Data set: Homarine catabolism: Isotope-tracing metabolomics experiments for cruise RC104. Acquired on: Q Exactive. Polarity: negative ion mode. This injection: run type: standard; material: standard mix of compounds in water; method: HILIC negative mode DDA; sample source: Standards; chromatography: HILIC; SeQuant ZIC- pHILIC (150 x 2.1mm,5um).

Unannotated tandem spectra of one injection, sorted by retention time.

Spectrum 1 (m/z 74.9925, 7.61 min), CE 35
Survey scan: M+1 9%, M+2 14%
mz = [74.9926, 59.9661, 72.9919]
int = [1000, 18, 6]

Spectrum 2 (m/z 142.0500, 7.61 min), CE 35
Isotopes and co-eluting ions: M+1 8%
mz = [75.9935, 58.0287, 76.9903, 117.0897, 50.9824]
int = [1000, 787, 578, 179, 171]

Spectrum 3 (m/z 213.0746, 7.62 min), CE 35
mz = [213.0781, 64.9691, 149.1156, 63.9612, 147.0999, 142.0042, 141.0006, 93.0528, 136.0428, 92.0493, 157.0152, 137.0464, 156.0116, 65.9684, 148.1123, 146.0967, 66.9649, 134.0273, 91.9799]
int = [1000, 211, 118, 100, 74, 43, 35, 32, 27, 26, 26, 18, 15, 14, 13, 9, 6, 5, 5]

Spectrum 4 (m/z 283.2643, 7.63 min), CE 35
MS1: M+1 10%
mz = [283.2643, 218.7645]
int = [1000, 8]

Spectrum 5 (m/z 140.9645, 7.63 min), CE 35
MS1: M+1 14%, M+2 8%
mz = [74.9926, 63.9613, 122.9748, 140.9644, 57.0431]
int = [1000, 95, 29, 25, 18]

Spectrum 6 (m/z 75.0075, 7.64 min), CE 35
mz = [59.9661]
int = [1000]

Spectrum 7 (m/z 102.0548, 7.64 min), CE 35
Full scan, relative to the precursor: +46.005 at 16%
mz = [102.0549, 73.0283, 61.9872, 83.9967]
int = [1000, 598, 171, 32]

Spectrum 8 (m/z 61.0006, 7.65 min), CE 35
mz = [60.9919]
int = [1000]

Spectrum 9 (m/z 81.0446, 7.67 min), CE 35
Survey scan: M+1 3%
mz = [81.0446, 65.0133, 64.0181, 60.9095, 56.9548]
int = [1000, 190, 58, 6, 5]

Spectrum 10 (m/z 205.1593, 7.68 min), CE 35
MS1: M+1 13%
mz = [205.1594, 166.0535, 56.9946, 189.1278, 59.9841]
int = [1000, 45, 20, 7, 5]

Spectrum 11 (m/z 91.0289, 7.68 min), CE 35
mz = [91.0290, 74.9896, 50.0024, 75.9610, 59.9661, 59.0127, 64.0181, 73.0642, 61.0556, 72.0083]
int = [1000, 729, 202, 91, 65, 37, 30, 22, 20, 18]

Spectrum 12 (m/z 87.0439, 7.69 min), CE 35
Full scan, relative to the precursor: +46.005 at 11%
mz = [87.0439, 73.1234, 67.1562, 64.6509, 61.8880, 67.1585]
int = [1000, 33, 30, 28, 24, 24]

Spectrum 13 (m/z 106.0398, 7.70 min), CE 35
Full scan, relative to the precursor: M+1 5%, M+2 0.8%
mz = [106.0399, 65.0133, 64.0181, 59.9953]
int = [1000, 135, 107, 35]

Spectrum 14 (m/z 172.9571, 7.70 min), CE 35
mz = [154.9465, 172.9572, 132.9833, 87.0552, 90.9701, 76.9688, 74.9926, 132.0557, 155.9461, 74.0236, 94.9794, 146.0349]
int = [1000, 324, 69, 60, 35, 33, 25, 22, 18, 18, 17, 10]

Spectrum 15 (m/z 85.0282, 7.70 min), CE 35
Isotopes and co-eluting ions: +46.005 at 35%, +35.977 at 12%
mz = [85.0283, 66.9420, 57.9470, 72.9132, 72.9092, 50.9562]
int = [1000, 81, 66, 64, 59, 55]

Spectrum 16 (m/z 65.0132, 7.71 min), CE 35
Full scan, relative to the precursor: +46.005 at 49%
mz = [65.0133, 51.9135]
int = [1000, 5]

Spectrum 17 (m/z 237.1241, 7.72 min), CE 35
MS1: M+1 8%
mz = [237.1243, 193.1339, 219.1429, 150.1283, 180.9811, 92.8741, 201.2386, 63.9980]
int = [1000, 65, 28, 10, 9, 8, 8, 7]

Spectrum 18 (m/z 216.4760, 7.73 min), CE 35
mz = [144.0080, 144.9956, 148.1124, 68.9692, 66.9648, 68.9641, 206.8378, 67.9563, 148.1037, 150.1191, 146.0967, 92.0496, 67.0847, 67.0927]
int = [1000, 261, 257, 245, 244, 239, 229, 228, 223, 204, 201, 195, 189, 186]

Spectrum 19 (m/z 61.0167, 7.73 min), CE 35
mz = [60.9919]
int = [1000]

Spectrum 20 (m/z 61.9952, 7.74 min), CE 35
mz = [61.9872, 61.9952]
int = [1000, 284]

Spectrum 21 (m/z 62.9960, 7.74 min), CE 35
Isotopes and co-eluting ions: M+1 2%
mz = [62.9962, 60.9920]
int = [1000, 5]

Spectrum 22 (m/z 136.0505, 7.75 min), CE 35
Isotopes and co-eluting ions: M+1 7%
mz = [136.0507, 118.0402, 65.0133, 95.0242, 96.0317, 64.9689, 63.9613, 81.0444, 73.8981, 80.0516, 86.9527]
int = [1000, 413, 337, 309, 275, 254, 240, 228, 224, 222, 198]

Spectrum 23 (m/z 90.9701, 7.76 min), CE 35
mz = [90.9702, 74.9896, 50.0024, 75.9610, 59.9661, 64.0181, 59.0126, 63.0762]
int = [1000, 449, 183, 62, 56, 29, 23, 12]

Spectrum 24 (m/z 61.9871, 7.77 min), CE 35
mz = [61.9872, 61.9952]
int = [1000, 274]

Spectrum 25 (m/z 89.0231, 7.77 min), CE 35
mz = [89.0232, 59.0126, 71.0127, 80.8856, 54.0001, 74.9924]
int = [1000, 53, 48, 28, 26, 26]

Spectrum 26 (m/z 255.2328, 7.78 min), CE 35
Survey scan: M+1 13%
mz = [255.2332, 218.1167]
int = [1000, 8]

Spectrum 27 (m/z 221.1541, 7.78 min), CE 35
mz = [221.1544, 123.9011, 164.0835, 207.1385, 78.9176, 72.9363, 69.9394, 124.9310, 72.9689, 130.0502, 194.1157]
int = [1000, 11, 10, 10, 10, 9, 8, 8, 8, 8, 7]

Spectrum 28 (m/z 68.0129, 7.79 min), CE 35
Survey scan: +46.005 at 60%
mz = [68.0130, 50.0024, 65.9973]
int = [1000, 377, 59]

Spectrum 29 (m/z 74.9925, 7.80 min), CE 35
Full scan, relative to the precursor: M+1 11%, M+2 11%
mz = [74.9926, 59.9662]
int = [1000, 18]

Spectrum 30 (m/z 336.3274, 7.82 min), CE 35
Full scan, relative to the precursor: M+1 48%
mz = [336.3274, 274.8813, 132.9342, 233.8156, 162.8445, 159.2086]
int = [1000, 43, 42, 41, 36, 31]

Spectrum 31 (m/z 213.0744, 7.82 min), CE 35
mz = [213.0781, 64.9691, 149.1156, 63.9612, 147.0999, 142.0042, 141.0006, 93.0527, 92.0494, 136.0428, 157.0153, 137.0465, 148.1122, 65.9684, 156.0115, 146.0966, 66.9649]
int = [1000, 199, 122, 103, 75, 51, 41, 36, 31, 28, 22, 17, 15, 14, 13, 11, 8]

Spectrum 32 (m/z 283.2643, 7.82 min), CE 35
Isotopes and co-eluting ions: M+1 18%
mz = [283.2644]
int = [1000]

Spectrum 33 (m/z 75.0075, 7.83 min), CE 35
mz = [59.9661]
int = [1000]

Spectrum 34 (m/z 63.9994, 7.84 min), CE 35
mz = [63.9995, 61.0250]
int = [1000, 23]

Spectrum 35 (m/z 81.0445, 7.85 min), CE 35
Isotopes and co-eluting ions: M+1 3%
mz = [81.0446, 65.0133, 64.0181]
int = [1000, 209, 51]

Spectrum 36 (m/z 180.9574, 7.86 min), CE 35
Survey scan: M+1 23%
mz = [74.9926, 140.9647, 158.9754, 78.9177, 80.9157, 180.9573, 153.0189, 163.0060, 78.9578, 95.9748, 72.9639, 69.9006, 135.0078, 56.9985, 72.9061, 128.8867]
int = [1000, 500, 135, 61, 58, 53, 47, 43, 37, 35, 23, 21, 20, 19, 18, 17]

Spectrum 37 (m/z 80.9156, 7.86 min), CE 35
mz = [80.9157, 65.0133, 64.0181]
int = [1000, 35, 8]

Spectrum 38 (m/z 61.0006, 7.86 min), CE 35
mz = [60.9919]
int = [1000]

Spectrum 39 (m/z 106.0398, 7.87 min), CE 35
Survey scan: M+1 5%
mz = [106.0400, 65.0134, 64.0181, 59.9954, 79.0288]
int = [1000, 144, 99, 37, 5]

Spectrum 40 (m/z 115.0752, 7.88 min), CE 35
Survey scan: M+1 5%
mz = [115.0753, 71.0126, 73.0395, 71.0491, 74.9927, 84.8783]
int = [1000, 96, 94, 72, 66, 37]
